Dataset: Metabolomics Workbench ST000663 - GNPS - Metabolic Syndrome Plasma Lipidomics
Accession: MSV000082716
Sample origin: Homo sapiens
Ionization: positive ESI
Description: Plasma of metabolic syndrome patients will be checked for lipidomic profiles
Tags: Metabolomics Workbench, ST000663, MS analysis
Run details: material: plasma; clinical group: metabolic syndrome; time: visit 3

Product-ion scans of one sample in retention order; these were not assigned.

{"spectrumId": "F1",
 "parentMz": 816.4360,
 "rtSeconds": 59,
 "peaks": [[119.0848,17],[133.0638,9],[135.0816,4],[251.1261,30],[261.1115,11],[263.1288,11],[281.1372,8],[385.1997,25],[397.2016,8],[402.2219,17],[415.2091,100],[419.1915,4],[432.2372,43],[438.1891,3],[439.2507,38],[457.2551,21],[473.1366,2],[474.2878,36]]}

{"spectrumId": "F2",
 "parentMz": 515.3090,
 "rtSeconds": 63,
 "peaks": [[59.0638,16],[81.0722,1],[100.1136,2],[117.0670,1],[119.0270,2],[119.0880,4],[134.0661,1],[263.1279,2],[416.2246,4],[439.2516,1],[455.1572,1],[455.2385,1],[497.3061,1],[497.3596,1],[498.2516,5],[515.3115,100]]}

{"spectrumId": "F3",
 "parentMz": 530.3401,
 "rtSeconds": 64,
 "peaks": [[74.0933,35],[88.1145,55],[102.1321,10],[116.1061,33],[256.2018,16],[341.1117,19],[379.0678,30],[408.9324,21],[409.1750,41],[410.1491,42],[410.1791,31],[426.1919,53],[470.1836,22],[470.2173,100],[474.1624,67],[513.1648,35],[513.4022,23],[513.4229,35]]}

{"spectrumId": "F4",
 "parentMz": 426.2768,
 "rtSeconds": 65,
 "peaks": [[88.1131,31],[149.0252,14],[265.1461,100],[283.1592,30],[285.2409,6],[289.0554,6],[325.1721,45],[325.2041,5],[343.1827,5],[409.2188,6]]}

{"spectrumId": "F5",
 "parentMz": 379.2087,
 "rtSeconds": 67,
 "peaks": [[101.0595,35],[149.0230,31],[149.0316,5],[172.9431,51],[214.9565,100],[232.9738,7],[256.9604,31],[256.9962,7],[258.9695,52],[275.0088,14]]}

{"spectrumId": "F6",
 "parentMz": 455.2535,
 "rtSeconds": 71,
 "peaks": [[59.0628,100],[455.2534,96]]}

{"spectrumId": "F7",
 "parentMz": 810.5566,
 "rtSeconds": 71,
 "peaks": [[263.1277,12],[291.2312,2],[397.1996,100],[414.2253,6],[793.5261,11],[810.5520,91]]}

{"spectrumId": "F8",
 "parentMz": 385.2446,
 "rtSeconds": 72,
 "peaks": [[59.0643,26],[119.0883,14],[133.0620,5],[251.1283,9],[265.1491,100],[283.1635,52],[325.1673,44],[367.1898,3],[385.2486,78]]}

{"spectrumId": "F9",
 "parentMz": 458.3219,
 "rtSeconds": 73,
 "peaks": [[71.0881,38],[89.0597,22],[119.0846,25],[121.0637,26],[133.0648,19],[133.0844,41],[161.1005,15],[162.1420,17],[177.1087,15],[247.2096,23],[291.2311,26],[377.3381,24],[386.7430,23],[405.3367,26],[423.3461,24],[441.2373,100],[449.8094,92],[458.3235,91]]}

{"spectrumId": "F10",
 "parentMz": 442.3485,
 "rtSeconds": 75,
 "peaks": [[85.0300,6],[102.1282,4],[107.0876,4],[111.0417,3],[119.0861,14],[129.0555,3],[133.0671,6],[133.0778,5],[133.1031,3],[135.0808,6],[157.1036,6],[199.1315,2],[207.1033,3],[263.1229,15],[263.1365,11],[275.1492,9],[397.2022,100],[442.3534,70]]}

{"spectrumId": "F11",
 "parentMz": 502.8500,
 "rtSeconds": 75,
 "peaks": [[89.0633,9],[119.0839,8],[131.0860,7],[134.0892,7],[177.1079,16],[207.1825,7],[330.2854,6],[347.2203,6],[353.2157,6],[361.2744,100],[430.7613,7],[467.3868,13],[485.3486,7],[485.3817,26],[485.4108,9],[493.8432,21],[494.3353,35],[502.8463,45]]}

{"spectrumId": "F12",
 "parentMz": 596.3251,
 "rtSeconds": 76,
 "peaks": [[104.1071,5],[125.0010,4],[184.0725,100],[227.1507,7]]}

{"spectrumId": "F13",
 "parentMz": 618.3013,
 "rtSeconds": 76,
 "peaks": [[104.1075,7],[240.0990,1],[296.0540,1],[319.1836,1],[319.1920,2],[319.2004,1],[343.2005,2],[439.2017,2],[443.1956,5],[455.2014,3],[479.1933,1],[487.1624,2],[499.2194,7],[502.2607,14],[539.1138,2],[558.2859,24],[601.3237,1],[618.3037,100]]}

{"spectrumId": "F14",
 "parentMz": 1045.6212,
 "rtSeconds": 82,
 "peaks": [[184.0735,3],[520.3376,89],[526.3386,5],[544.3375,70],[545.3423,2],[568.3437,2],[1045.6310,100]]}

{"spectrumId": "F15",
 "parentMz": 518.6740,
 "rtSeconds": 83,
 "peaks": [[88.1141,5],[104.1044,5],[146.9820,36],[184.0740,15],[257.2583,3],[312.2796,2],[313.2143,3],[313.2726,48],[415.1954,3],[415.2138,9],[454.3886,5],[455.1870,23],[459.2447,100],[473.2014,11],[500.3830,9],[501.2768,11]]}

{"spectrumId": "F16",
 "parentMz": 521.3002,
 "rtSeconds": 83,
 "peaks": [[86.0984,6],[104.1078,23],[105.1112,5],[125.0004,9],[184.0730,100],[185.0757,19],[337.2669,2],[338.2779,2],[444.2658,2],[502.3275,11],[503.3324,30]]}

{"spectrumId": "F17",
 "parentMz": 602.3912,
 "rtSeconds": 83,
 "peaks": [[104.1077,5],[184.0725,12],[479.1831,5],[526.3298,6],[544.3363,100],[602.3892,10]]}

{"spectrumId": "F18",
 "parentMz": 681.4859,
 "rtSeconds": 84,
 "peaks": [[89.0601,2],[133.0857,3],[165.0924,1],[177.1098,1],[178.1158,1],[209.1090,1],[247.2081,2],[248.2099,2],[249.2203,2],[290.2609,1],[291.2320,3],[292.2348,2],[293.2382,2],[520.3282,1],[663.4616,3],[664.4668,15],[679.3184,1],[681.4854,100]]}

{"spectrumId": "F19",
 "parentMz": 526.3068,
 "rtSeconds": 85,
 "peaks": [[62.0632,5],[104.1071,6],[131.0834,4],[155.0099,7],[161.0182,7],[175.1568,5],[184.0735,10],[337.2804,6],[337.2987,5],[343.2818,5],[354.2740,13],[385.2728,100],[423.2454,4],[465.2334,4],[467.2718,70],[483.2429,7],[507.3252,4],[508.2838,49]]}

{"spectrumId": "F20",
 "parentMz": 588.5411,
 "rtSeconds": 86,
 "peaks": [[59.0611,19],[102.1316,8],[139.1159,9],[382.0428,31],[431.1698,100],[543.2223,19],[571.4019,77],[571.4289,96]]}

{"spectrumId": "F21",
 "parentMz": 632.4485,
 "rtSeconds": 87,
 "peaks": [[59.0656,6],[184.0727,9],[195.1131,4],[220.1845,3],[380.2105,5],[519.0200,3],[534.2941,3],[544.3413,5],[545.3565,13],[572.1258,5],[572.2562,57],[572.3030,8],[590.2670,10],[597.2377,5],[597.4395,3],[615.4038,11],[615.4703,7],[632.4577,100]]}

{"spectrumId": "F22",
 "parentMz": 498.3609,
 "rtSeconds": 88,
 "peaks": [[86.0981,4],[125.0002,4],[126.0014,2],[167.0649,2],[184.0726,100],[185.0764,46],[186.0776,33],[314.2798,4],[480.3354,10]]}

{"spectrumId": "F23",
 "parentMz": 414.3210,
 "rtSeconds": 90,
 "peaks": [[57.0727,3],[71.0871,4],[85.1028,3],[88.1130,6],[89.0609,6],[121.0650,22],[133.0861,7],[147.0802,3],[165.0914,15],[177.1113,3],[183.1021,3],[209.1167,8],[247.2037,5],[271.1537,100],[291.2306,5],[397.2006,11],[397.2950,96],[414.3256,90]]}

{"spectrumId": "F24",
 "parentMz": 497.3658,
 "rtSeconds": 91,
 "peaks": [[86.0975,4],[104.1077,9],[105.1108,3],[124.9997,6],[184.0734,100],[185.0763,31],[314.2754,3],[479.3314,21]]}

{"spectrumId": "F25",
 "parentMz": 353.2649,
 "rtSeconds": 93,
 "peaks": [[59.0544,22],[119.0965,48],[133.0611,34],[145.0986,70],[179.0959,59],[203.1391,69],[293.1901,100],[311.1918,43]]}

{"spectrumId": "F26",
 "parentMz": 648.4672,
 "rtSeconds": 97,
 "peaks": [[89.0624,1],[133.0859,3],[149.0943,1],[165.0896,1],[167.1053,1],[177.1133,1],[184.0722,5],[221.1389,1],[235.1331,1],[261.2193,4],[265.1608,1],[279.0970,1],[305.2498,7],[309.1979,1],[349.2704,1],[491.2796,3],[631.4365,23],[648.4667,100]]}

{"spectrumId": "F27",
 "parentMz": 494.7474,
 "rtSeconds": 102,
 "peaks": [[83.0499,4],[104.1086,4],[117.0107,6],[147.0229,4],[165.0309,16],[183.0424,24],[184.0745,10],[229.0030,75],[271.0565,4],[379.1026,11],[435.1697,100],[441.3654,4],[449.2076,5],[459.3364,19],[476.3687,5],[477.2156,79],[477.3544,4],[477.3882,7]]}

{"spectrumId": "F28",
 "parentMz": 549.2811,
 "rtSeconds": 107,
 "peaks": [[59.0632,20],[104.1051,5],[117.0098,1],[119.0854,4],[133.0650,4],[184.0729,12],[251.9544,1],[297.1170,2],[324.2773,1],[385.0052,3],[445.1940,5],[461.2244,2],[489.2015,2],[490.2493,4],[504.3465,26],[519.2366,1],[547.5212,3],[549.2859,100]]}

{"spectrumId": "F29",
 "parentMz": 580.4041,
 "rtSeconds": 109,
 "peaks": [[104.1073,2],[184.0732,18],[439.3088,2],[497.0905,4],[504.3439,7],[522.3538,100],[539.1363,4],[550.1770,2],[580.4020,15]]}

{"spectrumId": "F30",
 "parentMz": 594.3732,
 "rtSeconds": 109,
 "peaks": [[104.1069,2],[124.9962,1],[184.0733,32],[370.1900,1],[435.1674,2],[462.3667,1],[497.0865,2],[534.2974,1],[534.3431,1],[535.2781,18],[541.1439,1],[558.4578,1],[594.3693,100]]}

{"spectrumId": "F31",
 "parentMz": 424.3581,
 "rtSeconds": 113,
 "peaks": [[89.0613,11],[133.0895,8],[149.0225,20],[167.0325,16],[177.1146,8],[239.1496,32],[303.2147,20],[304.2231,72],[304.2449,8],[305.2107,10],[322.2324,39],[323.1853,18],[364.2377,15],[382.2415,14],[406.3140,6],[406.3327,18],[407.2833,18],[407.3366,100]]}

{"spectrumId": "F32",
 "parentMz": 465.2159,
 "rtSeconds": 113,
 "peaks": [[119.0857,13],[149.0527,6],[193.0407,6],[197.0699,18],[207.1130,6],[220.1253,41],[222.1417,8],[225.0815,7],[235.1482,100],[235.1720,9],[237.1638,26],[259.0006,5],[259.0165,5],[281.1124,10],[313.1332,13],[331.1463,44],[447.3440,7],[465.2201,10]]}

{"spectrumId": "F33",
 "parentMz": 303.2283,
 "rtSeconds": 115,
 "peaks": [[83.0487,9],[93.0730,9],[95.0887,5],[105.0698,10],[119.0842,24],[133.1025,28],[157.0954,6],[187.1515,40],[212.0463,35],[215.1760,7],[215.1848,21],[244.1218,30],[274.9993,100],[285.3008,16]]}

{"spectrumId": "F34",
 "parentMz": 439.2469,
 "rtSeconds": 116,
 "peaks": [[107.0866,3],[119.0857,3],[133.0655,4],[135.0806,7],[157.1004,2],[159.1150,3],[161.1353,3],[199.1115,2],[207.1006,6],[263.1276,8],[305.1749,5],[319.1935,100],[320.1920,2],[337.2048,26],[379.2145,16],[439.2485,58]]}

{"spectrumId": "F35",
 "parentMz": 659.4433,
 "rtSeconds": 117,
 "peaks": [[318.1813,3],[319.1938,100],[322.4006,2],[337.2057,36],[379.2165,8],[435.1892,3],[476.2929,4],[599.4304,55]]}

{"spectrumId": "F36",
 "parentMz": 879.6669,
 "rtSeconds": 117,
 "peaks": [[184.0719,4],[319.1936,77],[337.2048,23],[389.2663,42],[458.7485,4],[471.3545,5],[510.3545,5],[511.3538,7],[532.3312,11],[548.3074,20],[549.2956,4],[549.3183,14],[599.4341,100],[861.5216,4],[861.5543,6],[862.3779,6],[876.6555,3],[879.6639,9]]}

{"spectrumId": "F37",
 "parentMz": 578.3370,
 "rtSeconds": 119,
 "peaks": [[88.1130,35],[119.0882,1],[184.0731,2],[228.9940,1],[229.0074,2],[393.0839,3],[435.1657,13],[435.2011,4],[449.1531,2],[491.2216,2],[510.3586,4],[518.2561,2],[518.3637,2],[519.3346,2],[529.3253,4],[533.2949,2],[561.2650,1],[578.3336,100]]}

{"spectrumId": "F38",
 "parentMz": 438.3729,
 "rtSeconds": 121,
 "peaks": [[69.0763,6],[133.0803,4],[149.0329,2],[155.0098,5],[198.0579,4],[239.1517,16],[257.9685,7],[266.2855,100],[284.2948,53],[319.1924,31],[364.2688,18],[378.2360,16],[382.1111,5],[403.2055,4],[420.2902,32],[421.3501,3],[421.3595,12]]}

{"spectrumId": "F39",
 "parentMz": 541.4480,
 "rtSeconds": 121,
 "peaks": [[219.1754,24],[281.2531,49],[378.3093,19],[393.1560,100],[407.2440,26],[411.1609,26],[437.1666,27],[470.4154,35],[481.3262,71],[483.3766,21],[487.3994,29],[487.4266,14],[505.4224,99],[506.4091,44],[506.4372,80],[523.4378,60],[524.3249,15],[524.4509,56]]}

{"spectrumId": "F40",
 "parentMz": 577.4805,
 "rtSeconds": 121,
 "peaks": [[59.0669,7],[88.1149,6],[147.1159,4],[165.1312,2],[199.1164,5],[398.2065,10],[435.3316,3],[491.2244,3],[517.3549,11],[524.4315,25],[532.2864,12],[559.3636,11],[559.4513,28],[559.4771,17],[577.4731,100]]}

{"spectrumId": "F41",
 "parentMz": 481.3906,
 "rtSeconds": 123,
 "peaks": [[207.0358,33],[208.0327,21],[223.0645,68],[224.0661,83],[226.0458,22],[266.0227,22],[281.0516,64],[282.0536,100],[297.0825,24],[298.0812,46],[300.0616,46],[340.2952,30],[356.0761,40],[372.1032,46],[445.3678,20],[446.1227,46],[463.3707,32],[464.1259,78]]}

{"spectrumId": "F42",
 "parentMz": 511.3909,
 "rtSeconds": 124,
 "peaks": [[86.0980,5],[104.1081,22],[105.1118,6],[125.0001,6],[184.0737,100],[185.0759,28],[258.1116,3],[327.2878,2],[328.2926,7],[455.1341,9],[493.3469,43]]}

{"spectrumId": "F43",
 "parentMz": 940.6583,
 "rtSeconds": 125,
 "peaks": [[263.1227,3],[397.2018,5],[473.2646,12],[516.3704,4],[530.3405,3],[531.2701,38],[531.3024,3],[532.3343,100],[533.2744,5],[533.3055,3],[548.2961,20],[548.3151,7],[589.3235,11],[878.5511,12],[880.3910,4],[880.5593,5],[880.5794,8],[923.4232,3]]}

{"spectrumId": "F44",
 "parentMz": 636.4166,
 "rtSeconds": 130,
 "peaks": [[119.0848,1],[125.0024,1],[184.0740,33],[219.1716,1],[323.2409,1],[478.3506,2],[531.2717,2],[554.2485,1],[576.3641,1],[595.1736,1],[595.2027,7],[618.4156,2],[618.4841,3],[619.4655,1],[636.4207,100]]}

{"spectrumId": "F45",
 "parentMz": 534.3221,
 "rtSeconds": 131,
 "peaks": [[119.0872,19],[120.0894,13],[121.0944,6],[131.0898,4],[133.0662,4],[135.0793,5],[195.1192,4],[237.1642,80],[238.1734,6],[243.1719,4],[264.1266,4],[279.1226,8],[281.1396,15],[321.0252,11],[377.0962,11],[433.1512,100],[478.1960,7],[517.2948,17]]}

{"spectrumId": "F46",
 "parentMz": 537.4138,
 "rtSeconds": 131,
 "peaks": [[104.1028,13],[184.0739,90],[185.0776,15],[236.1436,26],[269.1408,80],[279.2280,14],[282.0491,19],[295.1956,34],[297.2357,36],[403.2057,100],[417.1744,52],[440.1593,68],[477.1565,25],[477.2475,18],[477.2798,25],[502.4035,57],[520.4009,48],[520.4128,19]]}

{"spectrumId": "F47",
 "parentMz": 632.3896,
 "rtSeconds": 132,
 "peaks": [[100.1108,1],[102.1295,39],[104.1081,1],[119.0812,1],[223.0686,1],[281.2563,2],[354.1901,2],[357.0699,1],[532.2594,2],[533.2818,2],[556.2735,2],[572.2764,3],[632.3900,100]]}

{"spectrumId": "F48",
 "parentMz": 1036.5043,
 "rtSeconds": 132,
 "peaks": [[119.0862,4],[263.1255,2],[307.1159,2],[397.2014,6],[411.1813,3],[531.2729,100],[548.2990,42],[1036.5070,26]]}

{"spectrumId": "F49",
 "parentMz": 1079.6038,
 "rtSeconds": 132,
 "peaks": [[119.0860,6],[263.1280,2],[307.1163,3],[397.2008,7],[398.2056,4],[411.1793,3],[412.1850,2],[531.2717,100],[532.2758,95],[547.3496,2],[548.2987,39],[549.3008,37]]}

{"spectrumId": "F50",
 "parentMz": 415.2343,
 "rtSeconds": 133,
 "peaks": [[119.0840,3],[295.1927,100],[313.2044,45],[331.2073,2],[355.1172,4],[355.2137,26],[373.2183,5]]}

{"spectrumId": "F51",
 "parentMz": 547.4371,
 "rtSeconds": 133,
 "peaks": [[59.0629,10],[86.0980,3],[146.9810,25],[147.9844,3],[341.3075,11],[342.3073,34],[487.2801,18],[488.2811,100]]}

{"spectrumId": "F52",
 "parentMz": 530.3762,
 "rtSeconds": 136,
 "peaks": [[86.0979,1],[104.1082,1],[131.0083,1],[341.3042,16],[347.3141,6],[427.2825,1],[471.3012,36],[530.3765,100]]}

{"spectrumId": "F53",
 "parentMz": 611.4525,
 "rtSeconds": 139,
 "peaks": [[184.0734,16],[279.2297,11],[280.2340,5],[295.1938,54],[313.2047,27],[355.2137,4],[403.3547,5],[404.3550,9],[462.3630,4],[506.3647,5],[524.3697,100],[525.3664,4],[551.4321,47],[558.4620,14],[569.4470,10],[576.4656,41],[593.4735,8],[594.4773,27]]}

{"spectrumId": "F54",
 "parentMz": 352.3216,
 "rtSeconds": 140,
 "peaks": [[79.0567,9],[81.0741,5],[299.2789,53],[310.2374,27],[317.2954,100],[334.3184,98],[335.2923,89]]}

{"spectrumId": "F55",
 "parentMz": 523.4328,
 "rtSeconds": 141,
 "peaks": [[59.0627,23],[59.0741,4],[124.9993,9],[184.0739,82],[185.0740,4],[256.9738,13],[341.3007,15],[403.2103,11],[463.2260,12],[469.3965,23],[487.3984,27],[487.4290,6],[488.3424,18],[505.4125,100],[523.4291,77]]}

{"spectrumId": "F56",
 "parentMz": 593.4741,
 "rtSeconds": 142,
 "peaks": [[184.0742,12],[266.2240,6],[277.2122,10],[319.1964,9],[403.3604,12],[407.3292,6],[475.3912,6],[479.3752,6],[515.3483,7],[522.4435,12],[544.3500,11],[557.4480,15],[557.4805,17],[558.4595,39],[561.8058,10],[575.4618,69],[576.4727,22],[593.4708,100]]}

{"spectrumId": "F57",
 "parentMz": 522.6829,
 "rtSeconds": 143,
 "peaks": [[86.0952,17],[104.1073,20],[184.0733,100],[249.1784,2],[277.2189,8],[322.2141,6],[339.2813,6],[339.2995,6],[341.3062,9],[392.2849,9],[392.3589,12],[486.4016,10],[500.7989,10],[504.3399,52],[504.4106,27],[504.4302,17],[505.4349,14]]}

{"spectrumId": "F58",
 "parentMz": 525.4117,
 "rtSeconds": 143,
 "peaks": [[86.0977,5],[104.1081,27],[105.1111,8],[124.9997,8],[166.0626,2],[184.0733,100],[185.0761,35],[258.1092,3],[341.3056,3],[342.3076,9],[448.2896,4],[507.3628,61],[523.6909,5]]}

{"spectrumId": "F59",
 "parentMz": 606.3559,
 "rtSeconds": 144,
 "peaks": [[104.1040,47],[434.7776,22],[546.3363,8],[546.3577,100],[547.3099,33],[571.4739,9]]}

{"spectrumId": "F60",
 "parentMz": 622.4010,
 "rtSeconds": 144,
 "peaks": [[86.0943,4],[104.1073,14],[162.9430,5],[184.0732,49],[278.0432,3],[294.0364,3],[447.2018,3],[447.2245,7],[459.2202,16],[477.2095,3],[503.2336,11],[506.2929,31],[524.3633,6],[562.3156,14],[562.3342,5],[587.4547,3],[587.4854,3],[622.3992,100]]}

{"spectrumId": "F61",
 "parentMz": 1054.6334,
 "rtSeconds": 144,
 "peaks": [[506.3618,3],[524.3694,100],[530.3741,2],[1054.6418,11]]}

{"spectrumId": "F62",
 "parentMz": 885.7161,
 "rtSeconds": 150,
 "peaks": [[321.2096,42],[339.2206,15],[603.4620,100],[849.5020,4],[885.7202,18]]}

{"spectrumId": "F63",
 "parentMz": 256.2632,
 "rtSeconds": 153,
 "peaks": [[57.0780,2],[88.0804,10],[105.0343,11],[113.9533,11],[117.0944,7],[119.0874,1],[131.9597,5],[133.0848,3],[154.9763,8],[163.0766,27],[239.1489,36],[239.2038,2],[256.2634,100]]}

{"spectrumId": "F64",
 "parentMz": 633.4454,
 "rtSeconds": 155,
 "peaks": [[59.0648,2],[102.1306,2],[103.0856,3],[185.0911,1],[299.1351,2],[321.2167,1],[355.2176,8],[358.0756,1],[631.4058,3],[633.4391,100]]}

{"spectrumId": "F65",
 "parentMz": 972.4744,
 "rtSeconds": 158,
 "peaks": [[525.1783,2],[581.2410,17],[637.3032,100],[654.3303,28],[972.4801,16]]}

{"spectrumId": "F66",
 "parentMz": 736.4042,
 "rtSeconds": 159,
 "peaks": [[83.0864,2],[100.1118,14],[184.0721,2],[714.2540,3],[736.4144,100]]}

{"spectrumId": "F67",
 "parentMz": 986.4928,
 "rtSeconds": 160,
 "peaks": [[525.1602,3],[581.2246,3],[581.2449,3],[581.2598,9],[637.3002,100],[638.2809,3],[638.3109,9],[638.3494,4],[639.3080,7],[654.3355,29],[656.3094,3],[660.2853,3],[675.2415,3],[675.2685,8],[682.3611,97],[735.2692,4],[986.4797,26]]}

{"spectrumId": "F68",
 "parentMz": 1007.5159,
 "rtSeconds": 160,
 "peaks": [[88.1126,3],[581.2401,11],[637.3039,100],[638.3071,2],[654.3310,17],[724.4084,62],[947.5106,10],[965.5024,2],[1007.5174,15]]}

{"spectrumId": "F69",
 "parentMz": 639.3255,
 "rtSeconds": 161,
 "peaks": [[337.0221,5],[338.0240,6],[339.0298,3],[393.0859,4],[394.0898,6],[395.0901,5],[470.1200,4],[471.1234,4],[525.1806,3],[526.1846,16],[527.1830,25],[581.2451,3],[582.2440,32],[583.2454,100],[622.3080,3]]}

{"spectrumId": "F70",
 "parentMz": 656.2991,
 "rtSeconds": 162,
 "peaks": [[526.1807,6],[527.1847,8],[581.2415,2],[582.2436,17],[583.2473,38],[637.2942,2],[638.3074,18],[639.3093,100]]}

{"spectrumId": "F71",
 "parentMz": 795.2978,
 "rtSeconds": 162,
 "peaks": [[581.2473,4],[637.2991,20],[638.3065,2],[654.3301,8],[735.2687,100],[753.2780,28]]}

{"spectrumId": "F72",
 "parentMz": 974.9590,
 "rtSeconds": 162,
 "peaks": [[337.2929,3],[581.2407,15],[582.2430,7],[583.2480,5],[637.3009,100],[638.3038,38],[639.3065,33],[640.3123,15],[641.3095,5],[644.3083,4],[654.3270,16],[655.3315,9],[656.3383,8],[659.2820,59],[662.3265,4],[966.4406,3],[974.9566,47]]}

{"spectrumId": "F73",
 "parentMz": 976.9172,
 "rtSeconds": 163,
 "peaks": [[581.2496,9],[582.2457,25],[583.2576,10],[637.3016,100],[638.3039,65],[639.3043,63],[640.3130,18],[654.3274,16],[655.3387,17],[659.2809,76],[660.2759,39],[660.2993,19],[661.2847,32],[661.3063,15],[662.4319,15],[695.3524,58],[946.5060,10],[968.4351,22]]}

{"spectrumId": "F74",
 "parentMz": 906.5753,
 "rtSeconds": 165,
 "peaks": [[270.2789,71],[581.2382,9],[637.3021,30],[654.3271,2],[870.5419,2],[906.5722,100]]}
